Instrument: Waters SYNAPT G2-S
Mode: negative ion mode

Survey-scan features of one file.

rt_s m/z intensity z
36 341.102 6.6e5 -
36 377.075 2.0e5 -
36 387.102 1.9e5 1
36 112.996 1.2e4 -
36 89.036 3.1e3 -
36 248.962 2.8e3 -
36 180.980 2.0e3 -
36 316.943 1.3e3 -
36 723.451 9.6e2 -
36 397.145 6.3e2 -
36 134.904 4.5e2 -
39 341.101 2.4e4 -
39 114.999 4.1e2 -
45 193.094 5.8e2 -
48 390.228 9.9e4 -
48 265.148 1.9e4 1
48 207.144 2.9e3 -
48 323.182 1.4e3 -
48 239.132 7.8e2 -
48 211.139 7.6e2 -
48 195.145 7.4e2 -
48 209.159 4.1e2 -
51 279.162 1.3e3 -
51 275.167 6.6e2 -
54 421.211 1.3e4 1
54 353.194 1.5e3 -
54 277.180 1.0e3 -
54 397.215 5.8e2 -
57 323.220 1.6e3 -
74 178.888 3.8e3 -
74 473.262 2.7e3 -
94 791.428 3.9e2 -
120 941.564 4.7e2 -
126 473.285 1.6e3 -
129 174.010 6.5e2 -
144 327.249 5.3e2 -
149 381.164 3.8e2 -
152 283.263 5.1e3 -
152 281.248 3.0e3 -
152 248.962 2.8e3 -
